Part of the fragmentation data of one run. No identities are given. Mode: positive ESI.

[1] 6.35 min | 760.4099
343.158 100.0
468.242 32.2
760.413 27.0
344.164 22.4
180.098 17.0
469.241 11.3
126.089 7.7
164.096 7.0
168.098 6.2
472.238 6.2
303.159 5.8
595.343 5.4
139.037 5.3
258.135 5.1

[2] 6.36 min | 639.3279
180.098 100.0
347.153 39.9
181.101 15.2
470.257 9.9
348.156 9.2
168.062 5.2
305.179 4.6
345.174 4.0
471.268 2.2
166.085 1.7
108.043 1.5
138.086 1.5
472.264 1.5
335.156 1.5

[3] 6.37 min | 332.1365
217.074 100.0
332.132 49.1
216.066 38.0
198.096 37.6
205.076 35.0
231.074 25.6
215.058 23.0
218.074 16.7
131.083 15.1
210.117 14.1
238.134 13.4
203.054 12.8
284.024 12.6
206.075 12.1

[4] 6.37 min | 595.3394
470.257 100.0
345.170 54.2
180.097 34.2
471.255 30.3
344.167 19.9
593.324 16.9
472.264 14.9
166.081 14.0
472.134 13.3
299.047 12.6
346.177 12.4
230.026 11.7
150.084 10.6
293.174 10.5

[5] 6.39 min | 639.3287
180.098 100.0
347.153 36.2
181.101 11.4
470.256 10.2
348.157 7.9
305.179 6.5
168.060 4.8
168.097 3.1
345.174 3.1
429.165 2.2
349.157 1.9
297.117 1.8
169.062 1.6
303.161 1.6

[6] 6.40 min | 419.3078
295.139 100.0
145.099 66.1
143.083 54.0
251.173 49.4
365.280 45.9
225.161 43.4
257.181 36.6
383.288 36.0
199.147 34.8
124.038 33.1
239.177 32.5
159.113 31.9
180.098 31.7
171.113 31.3

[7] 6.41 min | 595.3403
470.259 100.0
345.177 72.2
595.339 68.2
180.099 45.2
471.260 28.5
303.164 25.0
168.105 19.6
126.088 17.9
327.088 16.0
593.318 15.6
252.115 13.9
289.208 13.9
463.175 13.9
302.139 13.5

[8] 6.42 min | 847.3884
847.390 100.0
183.146 68.6
146.058 64.3
300.128 58.3
211.139 56.6
413.208 52.9
291.105 50.3
120.076 47.5
293.123 42.3
301.130 42.3
268.161 42.0
243.112 33.0
274.143 31.6
155.083 30.4

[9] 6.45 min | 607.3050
166.083 100.0
168.099 46.0
293.180 37.6
301.148 34.7
291.165 27.0
148.073 24.5
275.169 21.5
180.099 19.7
150.088 19.0
273.153 15.7
315.044 12.8
167.087 10.2
303.161 9.8
302.151 8.0

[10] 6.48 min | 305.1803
243.146 100.0
180.099 50.6
215.114 32.9
230.137 27.6
244.149 26.0
148.074 25.2
303.165 23.8
166.079 18.7
124.075 18.5
120.076 17.5
150.087 17.0
228.121 15.6
214.108 14.7
231.145 13.4

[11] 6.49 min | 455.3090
180.098 100.0
147.114 69.0
181.099 56.2
145.097 55.1
199.144 54.6
119.085 54.3
197.127 52.3
211.137 47.1
161.131 46.8
159.116 45.7
135.115 43.8
187.146 43.2
198.137 42.4
158.103 42.1

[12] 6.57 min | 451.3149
180.099 100.0
145.098 29.7
213.159 28.4
199.144 28.1
169.102 26.1
269.182 24.8
223.140 24.1
197.129 23.2
221.121 22.5
251.172 22.1
187.143 21.4
171.113 19.6
147.110 19.4
121.103 19.2

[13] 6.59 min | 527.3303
527.325 100.0
180.100 26.7
473.301 19.8
184.069 18.4
199.153 16.5
455.291 16.3
163.141 14.9
205.118 14.8
179.067 14.7
193.086 14.5
509.341 14.0
183.059 13.9
508.279 13.6
143.084 13.5

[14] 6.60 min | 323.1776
323.175 100.0
108.074 10.3
138.084 9.6
243.052 8.0
119.067 7.9
197.110 7.9
155.070 7.7
301.008 7.7
221.212 7.6
123.078 7.3
170.113 7.3
308.175 7.0
304.210 6.9
168.994 6.8

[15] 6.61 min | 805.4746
180.098 100.0
513.298 79.6
305.180 38.1
209.123 33.3
514.302 26.3
148.109 20.2
388.216 19.2
501.299 17.5
237.179 13.0
192.097 12.7
165.137 11.2
168.100 10.0
293.182 9.0
306.182 8.3

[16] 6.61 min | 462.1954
130.062 100.0
273.119 51.4
180.100 38.9
333.137 28.0
163.112 19.8
135.115 19.1
168.105 18.3
185.123 17.7
266.103 17.3
402.188 17.0
149.096 15.9
345.142 14.8
334.147 14.6
121.097 12.7

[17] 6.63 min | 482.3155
184.070 100.0
104.106 35.5
124.999 17.2
130.063 10.1
180.102 8.0
185.075 7.1
363.296 5.2
323.134 5.0
245.155 4.9
149.094 4.7
207.098 4.7
173.127 4.5
123.045 4.3
293.193 4.3

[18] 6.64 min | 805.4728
180.099 100.0
513.302 88.5
305.181 42.0
209.123 37.2
501.297 27.9
388.214 21.3
514.303 18.3
306.186 18.2
148.111 17.2
199.097 12.9
181.099 12.8
168.098 12.4
389.225 11.9
210.128 10.9

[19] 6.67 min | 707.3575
707.360 100.0
180.097 59.3
582.272 42.5
689.351 17.9
439.178 17.3
583.263 15.5
457.191 15.3
168.097 13.6
418.172 12.3
440.183 12.1
327.191 11.7
164.103 11.4
689.321 10.9
458.204 10.7

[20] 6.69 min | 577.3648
271.200 100.0
253.192 54.0
180.100 35.8
254.187 24.5
157.099 22.8
415.317 15.7
272.205 15.3
159.115 13.2
172.114 13.1
416.315 13.1
168.098 12.9
474.187 12.7
575.322 12.6
105.067 12.1

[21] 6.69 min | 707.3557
707.354 100.0
582.276 51.5
180.097 48.5
457.189 44.7
439.181 26.3
345.181 23.5
146.062 22.0
583.267 21.5
126.093 21.3
290.094 21.2
353.117 20.8
450.141 19.8
491.124 18.2
580.238 17.8

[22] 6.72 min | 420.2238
295.141 100.0
130.064 30.6
297.145 26.2
185.123 25.2
123.054 22.1
178.083 22.1
150.090 20.6
296.145 19.9
387.229 19.4
418.297 19.1
273.225 18.4
417.356 17.9
241.157 17.7
161.090 16.9

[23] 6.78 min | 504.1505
504.152 100.0
180.097 20.5
166.046 18.6
424.139 18.2
168.101 16.9
175.146 16.9
486.135 16.9
370.234 16.6
482.165 16.5
149.134 15.9
121.098 15.5
242.127 14.9
398.125 14.7
149.092 14.4

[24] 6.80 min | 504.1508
370.232 100.0
255.181 55.1
352.218 46.8
504.144 44.5
166.044 30.4
371.234 29.5
159.114 25.1
205.153 24.0
217.189 23.4
175.150 23.1
353.217 22.2
161.094 22.0
180.099 21.8
256.183 21.7

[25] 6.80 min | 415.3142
171.115 100.0
251.174 97.4
242.115 92.0
216.100 87.2
184.111 85.9
273.216 76.9
145.097 76.3
197.128 74.4
170.095 73.4
161.130 73.1
143.084 68.9
169.103 68.9
230.116 66.0
255.209 65.7

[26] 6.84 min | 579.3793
273.217 100.0
255.207 28.7
161.129 27.1
274.220 24.2
417.329 16.7
256.209 7.6
147.114 5.7
418.334 5.2
115.073 5.1
109.064 4.3
579.381 3.6
285.252 3.6
162.133 3.4
159.113 3.3

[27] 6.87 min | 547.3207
422.237 100.0
255.146 44.2
423.240 38.6
547.321 28.0
256.147 10.4
424.242 5.5
362.220 5.0
271.139 4.5
404.230 3.0
180.099 2.9
420.221 2.4
257.154 2.3
545.338 2.3
334.185 2.1

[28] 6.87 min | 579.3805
273.217 100.0
161.130 33.6
274.219 31.1
255.206 25.8
417.330 19.5
418.331 8.1
256.209 7.8
180.098 7.7
121.099 6.0
109.063 5.7
159.111 5.7
147.113 5.2
105.068 4.8
167.108 4.5

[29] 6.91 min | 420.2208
295.139 100.0
286.021 53.6
166.082 37.6
130.062 33.6
296.141 20.4
180.098 15.1
255.146 15.0
318.046 10.1
258.029 9.5
385.298 7.3
297.151 6.5
280.114 6.3
287.022 5.2
185.103 4.5

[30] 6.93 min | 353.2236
353.224 100.0
121.101 28.7
222.113 24.6
232.129 24.0
294.231 19.6
334.152 18.4
119.088 16.8
244.162 16.6
203.198 16.2
258.087 15.2
129.073 14.9
86.974 14.6
133.071 14.6
277.119 14.6

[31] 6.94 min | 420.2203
295.139 100.0
166.083 27.5
296.140 20.9
130.063 17.1
286.022 12.9
180.099 8.8
255.144 5.0
167.086 3.9
258.029 3.8
280.114 3.7
297.153 2.8
277.127 2.7
385.302 2.5
235.117 2.4

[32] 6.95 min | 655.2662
655.264 100.0
596.256 10.1
180.098 9.1
108.079 3.9
301.123 3.4
243.131 3.2
277.156 2.9
362.153 2.9
418.190 2.9
494.260 2.9
527.317 2.8
333.122 2.8
353.221 2.8
299.132 2.6

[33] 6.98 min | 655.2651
655.266 100.0
180.098 14.7
181.103 9.1
168.100 8.1
155.063 7.5
653.380 6.9
379.240 6.1
299.131 5.9
439.155 5.8
127.077 5.6
328.270 5.5
123.050 5.4
288.160 5.4
171.115 5.4

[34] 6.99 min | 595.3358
180.098 100.0
470.252 49.0
345.174 33.3
595.340 24.1
323.158 22.9
581.275 22.2
471.258 21.7
303.165 19.2
306.144 18.4
166.088 15.6
304.168 15.1
346.180 14.3
134.097 13.6
181.101 13.5

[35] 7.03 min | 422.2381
130.063 100.0
168.099 38.9
180.099 29.5
131.066 9.8
293.182 8.9
108.079 5.5
169.102 5.4
150.089 4.4
181.102 3.6
275.172 2.9
126.089 1.9
294.184 1.3
295.139 1.2

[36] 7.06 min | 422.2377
130.063 100.0
168.099 37.9
180.098 27.2
131.066 10.3
293.180 7.3
108.079 6.8
169.102 4.8
150.089 4.6
181.102 3.3
275.169 2.9
295.139 2.5
126.088 2.0
294.183 1.7
103.051 1.3

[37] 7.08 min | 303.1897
180.100 100.0
147.079 21.7
160.083 21.1
149.089 20.3
119.082 18.7
173.094 18.0
159.080 16.6
161.087 14.8
134.090 14.4
95.081 13.0
135.082 12.9
139.114 12.1
109.098 11.6
255.128 10.7

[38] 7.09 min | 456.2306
303.190 100.0
147.078 27.9
149.093 24.5
187.108 24.3
159.078 22.2
285.180 21.1
304.194 20.5
161.093 19.1
165.087 16.8
175.108 11.4
257.186 8.4
189.124 8.4
286.182 7.1
162.100 7.0

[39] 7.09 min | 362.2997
362.298 100.0
270.238 78.8
91.053 14.9
271.241 12.0
119.085 5.9
180.096 3.2
252.233 2.6
181.105 2.5
145.097 2.2
95.079 2.1
254.243 2.1
131.086 2.0
92.056 2.0
182.106 1.9

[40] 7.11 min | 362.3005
362.300 100.0
270.238 86.0
91.053 19.9
271.240 14.6
119.082 4.6
301.176 3.9
270.290 3.4
180.099 3.0
145.106 2.9
149.134 2.6
163.108 2.4
252.223 2.1
247.023 2.1
196.101 2.0

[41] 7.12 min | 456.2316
303.190 100.0
147.078 43.9
285.181 23.3
304.194 21.8
149.093 20.4
187.108 18.5
175.109 14.1
161.093 13.5
165.087 13.3
159.078 12.1
189.126 11.5
286.188 10.4
133.099 9.2
159.118 9.1

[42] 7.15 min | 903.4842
417.331 100.0
273.218 53.1
163.058 33.1
255.206 31.4
145.046 28.8
418.337 21.5
180.098 19.5
903.480 16.9
274.222 14.8
431.262 12.8
579.372 12.3
161.130 11.6
399.318 11.6
293.204 9.9

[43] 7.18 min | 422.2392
130.063 100.0
255.145 64.1
168.100 26.8
256.148 13.8
180.099 13.7
131.067 12.6
185.101 10.6
297.154 10.0
295.143 9.3
138.088 8.7
199.117 7.4
227.149 7.0
298.154 5.6
171.110 4.9

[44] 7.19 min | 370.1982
316.102 100.0
350.092 91.0
215.059 90.1
132.010 70.9
199.106 67.1
334.111 65.5
205.077 56.4
288.107 51.3
308.081 48.6
310.179 44.1
171.091 31.4
172.095 28.5
216.062 26.3
260.112 26.3

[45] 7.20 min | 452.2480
160.073 100.0
130.062 13.4
161.076 10.7
168.100 10.3
180.098 10.0
132.077 7.5
148.070 2.6
293.181 2.1
325.146 2.1
181.101 2.0
131.066 1.9
133.092 1.9
158.069 1.8
275.166 1.8

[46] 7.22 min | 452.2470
160.073 100.0
130.063 13.7
161.075 13.2
168.098 10.4
132.079 9.9
180.096 9.1
145.098 5.8
185.129 4.9
187.143 4.4
158.067 4.2
159.117 4.2
159.080 3.5
165.085 3.4
171.113 3.4

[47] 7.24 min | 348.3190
348.317 100.0
256.259 73.8
286.192 42.8
91.052 28.1
285.196 27.1
119.082 21.7
162.048 19.5
185.073 17.9
130.069 17.6
143.082 17.0
257.262 16.9
117.067 16.7
135.048 16.2
161.069 15.3

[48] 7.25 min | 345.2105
285.190 100.0
146.056 38.8
284.194 33.1
147.053 24.3
206.066 24.0
345.210 24.0
286.191 20.6
184.072 18.9
219.073 14.7
162.053 12.1
201.061 11.5
185.072 10.9
187.081 10.5
161.068 9.4

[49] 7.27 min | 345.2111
285.191 100.0
284.194 37.5
146.056 32.2
345.209 24.4
184.071 19.7
147.053 19.5
219.072 18.2
286.194 16.6
206.063 13.7
187.082 12.7
172.035 10.7
161.067 10.0
216.059 9.6
201.062 9.3

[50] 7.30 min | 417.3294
133.098 100.0
173.129 98.2
381.308 93.9
399.316 91.0
159.112 90.4
161.128 89.7
147.113 74.7
295.139 63.2
107.083 62.8
253.187 59.0
255.206 57.2
229.193 56.9
119.082 56.3
105.067 48.4

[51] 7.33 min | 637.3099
345.138 100.0
346.140 27.1
180.100 21.4
347.141 7.8
305.185 4.6
202.080 4.1
168.093 3.4
288.146 3.1
466.216 3.0
537.289 3.0
306.163 2.9
635.262 2.9
406.210 2.8
351.182 2.7

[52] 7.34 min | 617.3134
180.097 100.0
315.162 25.0
313.148 18.4
181.101 18.3
202.080 17.4
325.144 12.9
329.087 11.5
146.054 9.0
327.158 9.0
492.173 8.6
357.124 7.7
615.302 7.7
266.145 7.5
314.151 7.4

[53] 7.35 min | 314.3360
314.336 100.0
186.218 12.8
174.180 11.2
172.164 5.1
177.124 4.8
141.005 4.2
211.105 4.1
119.082 3.8
141.065 3.8
129.075 3.8
148.041 3.8
137.058 3.6
175.185 3.6
240.052 3.6

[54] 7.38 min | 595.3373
180.098 100.0
303.165 25.6
181.102 14.5
470.257 6.8
304.168 5.0
345.176 4.3
305.180 4.1
124.073 3.3
595.332 3.1
301.147 3.0
471.252 2.4
347.175 1.9
179.090 1.5
120.080 1.2

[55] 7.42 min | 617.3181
313.146 100.0
325.146 58.8
315.160 48.2
202.079 45.0
617.316 23.7
327.166 21.6
180.099 18.8
494.280 16.1
314.148 15.9
148.071 10.5
311.119 9.9
328.173 9.7
326.151 9.2
147.115 8.7

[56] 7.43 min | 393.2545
215.175 100.0
393.254 99.8
327.262 78.1
355.257 60.2
147.113 48.0
201.159 35.8
159.113 34.8
145.098 30.1
309.253 29.7
121.097 28.5
225.159 28.3
133.098 26.3
216.181 26.2
213.161 26.0

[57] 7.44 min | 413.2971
159.113 100.0
107.083 75.0
145.096 71.9
176.070 51.5
135.111 49.6
253.188 48.5
255.207 47.7
395.286 46.5
163.078 45.3
173.129 44.5
121.101 43.7
105.068 43.4
236.091 42.2
175.109 41.8

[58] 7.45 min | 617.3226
315.160 100.0
202.080 88.9
313.148 52.1
327.164 42.5
314.150 34.1
325.147 30.5
180.098 27.6
316.166 21.1
617.319 15.0
148.072 14.5
494.281 13.4
328.165 13.0
325.192 9.9
191.094 9.7

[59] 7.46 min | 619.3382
315.162 100.0
202.079 64.5
327.162 24.9
619.335 20.4
316.166 20.1
148.070 17.0
203.081 12.1
313.147 11.1
180.098 7.2
328.167 7.1
325.148 5.2
539.996 4.3
317.165 3.5
617.329 3.4

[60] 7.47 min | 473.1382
255.203 100.0
187.148 98.3
281.223 83.9
173.130 75.8
131.080 72.3
201.159 69.3
133.098 68.8
187.104 65.4
161.129 64.9
159.117 62.3
171.107 59.7
105.069 59.3
180.102 55.8
455.305 55.4

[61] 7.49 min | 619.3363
315.161 100.0
202.080 76.0
327.162 32.1
316.166 21.8
619.334 21.4
148.070 16.8
203.082 10.8
328.165 9.8
180.098 7.3
313.147 4.4
349.139 2.9
317.169 2.7
617.326 2.1
617.292 2.1

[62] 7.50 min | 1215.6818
619.336 100.0
315.161 43.7
620.340 37.0
327.161 24.9
621.337 11.2
202.078 8.8
316.165 7.9
617.312 5.6
328.167 4.7
618.328 4.1
155.066 3.3
313.148 2.7
637.330 2.4
148.071 2.3

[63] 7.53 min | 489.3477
205.154 100.0
201.160 63.3
407.320 60.8
189.159 60.7
145.097 44.5
187.145 40.7
203.176 35.7
175.143 33.5
207.171 27.4
219.171 26.3
217.152 23.8
453.325 23.7
408.319 23.3
215.175 23.1

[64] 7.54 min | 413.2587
413.259 100.0
357.273 10.2
159.112 7.5
135.080 6.5
294.234 6.5
173.129 6.1
107.084 6.1
133.098 5.8
271.214 5.4
295.241 5.1
199.146 5.0
171.115 5.0
131.084 4.9
376.173 4.8

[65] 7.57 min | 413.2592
413.258 100.0
147.113 20.5
161.128 20.0
157.101 15.0
227.173 14.2
105.066 12.8
119.085 12.8
95.086 12.6
133.101 12.6
143.085 12.4
411.253 12.2
177.120 11.9
145.097 11.6
159.112 10.5

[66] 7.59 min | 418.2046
130.062 100.0
289.149 64.5
301.150 42.7
290.151 21.9
229.129 19.6
131.067 15.6
152.067 11.1
230.133 10.5
302.151 10.3
161.132 8.8
357.275 5.7
147.111 5.5
103.052 5.3
109.099 5.3

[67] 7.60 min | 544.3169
510.083 100.0
528.097 65.2
490.289 52.8
337.247 32.2
511.083 26.8
491.289 25.5
180.097 25.1
529.107 23.8
236.085 23.0
492.075 22.5
161.135 21.5
121.095 19.8
171.116 19.0
130.061 16.6

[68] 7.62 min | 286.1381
201.050 100.0
135.041 28.4
143.046 26.5
171.040 25.0
115.052 24.5
286.137 15.0
202.055 14.3
173.054 10.0
159.041 5.7
172.043 4.9
151.098 4.8
144.049 3.9
116.054 3.3
136.046 2.6

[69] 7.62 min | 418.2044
130.062 100.0
289.148 56.6
301.147 29.7
229.127 27.2
109.099 15.9
131.068 12.3
302.150 12.1
119.084 10.8
230.131 10.4
95.085 8.6
295.140 7.8
161.129 7.2
215.173 6.8
157.098 6.4

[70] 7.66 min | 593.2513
180.099 100.0
308.119 99.4
309.123 22.0
470.262 17.3
591.380 13.7
345.177 13.0
303.163 12.8
326.130 10.8
310.198 9.8
590.400 8.6
138.085 8.4
305.206 8.1
305.169 7.5
239.171 7.3

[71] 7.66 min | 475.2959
475.293 100.0
165.087 40.2
141.065 36.4
159.114 25.0
417.301 23.3
149.091 20.1
191.103 20.1
381.307 19.6
151.074 19.2
175.108 18.8
105.068 17.7
145.098 17.1
131.083 16.5
223.142 14.6

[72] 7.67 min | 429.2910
413.295 100.0
395.289 91.1
143.083 49.7
145.099 46.1
269.185 45.5
105.069 38.9
253.193 38.0
159.113 37.5
286.189 36.2
367.286 35.5
107.083 33.8
173.127 33.7
135.112 33.5
429.290 33.5

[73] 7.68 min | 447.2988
411.283 100.0
429.293 99.0
286.186 40.9
393.271 37.5
287.187 27.3
318.166 25.2
145.097 24.1
301.173 23.0
305.197 23.0
160.069 22.5
430.295 22.2
131.081 21.9
157.100 20.4
109.098 19.7

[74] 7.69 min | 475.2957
141.062 100.0
475.290 16.4
417.304 15.9
147.116 9.7
187.142 8.9
189.128 7.8
381.300 7.7
165.086 6.2
201.160 6.2
179.137 5.9
473.297 5.8
191.141 5.6
123.052 5.6
95.085 5.5

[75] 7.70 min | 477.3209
141.063 100.0
477.322 59.9
417.302 16.3
475.293 7.8
142.067 6.1
151.072 5.3
113.056 4.6
418.308 3.9
159.112 3.5
149.091 3.3
209.113 3.2
145.101 3.1
201.155 3.0
123.053 3.0

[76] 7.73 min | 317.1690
179.066 100.0
133.061 52.6
317.169 42.7
134.068 26.2
162.064 23.7
180.068 20.6
105.068 19.3
151.070 18.1
219.096 15.4
161.054 14.0
103.052 9.1
119.084 9.0
107.085 8.8
133.099 8.5

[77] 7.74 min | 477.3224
141.063 100.0
477.327 34.2
149.093 20.7
165.088 14.8
417.306 12.3
191.140 11.5
119.084 10.2
151.071 9.7
203.106 8.5
475.290 8.5
418.302 7.9
163.146 7.7
175.138 7.7
177.081 7.1

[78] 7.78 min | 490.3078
196.056 100.0
472.296 81.9
178.046 54.6
160.037 32.6
473.300 31.5
372.239 13.7
134.059 12.1
179.051 10.9
132.043 10.1
455.293 9.2
135.112 8.9
197.057 8.7
354.230 8.7
412.278 8.2

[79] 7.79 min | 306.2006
137.057 100.0
122.036 17.9
151.072 16.3
180.095 11.6
138.059 9.3
141.066 8.0
234.114 5.5
152.069 5.4
226.124 4.5
177.158 4.4
138.088 4.4
135.119 4.3
145.096 4.0
109.098 3.9

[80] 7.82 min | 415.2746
135.114 100.0
357.274 89.6
215.173 83.6
413.257 65.0
201.158 62.1
133.098 61.8
109.100 58.9
159.116 58.4
105.069 52.4
163.145 52.4
119.081 49.8
161.130 48.6
173.129 46.6
213.159 45.7

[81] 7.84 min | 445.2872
331.224 100.0
445.282 99.4
135.076 58.7
109.101 56.8
173.126 56.0
313.210 54.2
427.277 52.3
133.097 47.9
175.142 47.9
227.138 47.0
163.105 46.6
299.162 46.2
191.131 43.2
332.230 42.6

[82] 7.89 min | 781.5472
355.256 100.0
373.267 92.2
309.252 58.3
391.275 47.1
356.260 26.8
374.270 26.1
337.246 23.5
310.255 16.5
392.280 14.1
215.176 6.5
357.265 5.8
375.273 5.1
327.261 4.9
338.248 4.8

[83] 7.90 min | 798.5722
391.276 100.0
373.267 67.3
413.257 49.5
355.256 40.2
392.279 24.3
309.251 21.6
374.268 21.6
356.255 13.8
401.245 8.0
409.167 7.5
310.255 6.8
408.303 6.1
393.284 5.1
410.239 4.6

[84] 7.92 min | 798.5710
391.277 100.0
373.266 95.1
413.257 88.3
392.280 51.3
355.255 47.3
309.250 23.4
374.268 21.6
363.246 15.4
407.233 14.9
337.248 14.0
409.168 11.4
310.250 11.0
356.261 10.4
393.278 9.7

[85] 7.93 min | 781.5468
373.266 100.0
355.258 83.5
309.250 45.4
391.274 44.6
337.245 31.3
374.271 28.0
392.282 23.0
389.216 14.2
356.261 13.8
310.255 12.5
393.251 10.9
245.147 7.4
227.172 7.3
327.258 7.1

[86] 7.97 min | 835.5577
445.287 100.0
446.288 37.8
331.219 20.0
427.276 18.1
373.264 8.8
409.266 8.2
332.226 6.6
428.278 6.4
371.252 5.7
355.255 5.5
447.291 5.3
391.266 4.7
295.197 4.1
309.249 3.8

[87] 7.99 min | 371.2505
147.113 100.0
145.097 90.1
177.050 82.4
145.026 76.0
199.140 74.5
325.244 42.8
117.031 34.5
353.230 33.7
119.083 33.2
307.237 32.9
148.118 32.1
285.107 30.9
159.115 29.0
161.056 27.1

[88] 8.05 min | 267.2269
95.084 100.0
135.114 69.7
105.067 57.7
109.099 44.7
93.067 42.1
91.054 41.4
107.084 40.1
121.098 37.9
149.129 35.3
123.119 33.3
119.083 33.1
161.132 32.3
133.098 27.7
151.142 27.7

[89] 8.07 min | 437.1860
437.183 100.0
379.278 15.6
303.122 12.3
156.102 12.3
265.139 10.9
161.130 10.5
247.133 8.5
227.176 7.7
135.121 7.5
115.018 7.4
174.134 7.4
175.108 7.4
215.178 7.4
255.201 7.2

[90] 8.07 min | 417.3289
273.215 100.0
161.129 82.4
255.206 60.7
119.083 41.2
274.220 23.4
147.113 18.0
107.084 12.8
162.133 12.0
256.207 11.5
159.114 8.4
145.099 8.2
135.076 8.1
120.087 7.8
133.098 7.8

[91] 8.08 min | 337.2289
337.230 100.0
133.097 16.4
123.041 16.2
147.075 13.4
93.966 12.2
149.095 11.7
203.025 11.3
131.087 10.9
229.195 10.6
335.217 10.5
188.071 10.2
109.100 10.1
134.099 9.8
137.130 9.5

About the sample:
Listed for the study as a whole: Homo sapiens, Rattus norvegicus
Mass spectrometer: maXis
Preparation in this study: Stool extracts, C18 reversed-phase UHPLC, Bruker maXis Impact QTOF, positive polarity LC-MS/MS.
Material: stool
Method: C18 RP-UHPLC, positive mode, Bruker maXis Impact
Data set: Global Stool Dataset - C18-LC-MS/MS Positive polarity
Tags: Stool
MassIVE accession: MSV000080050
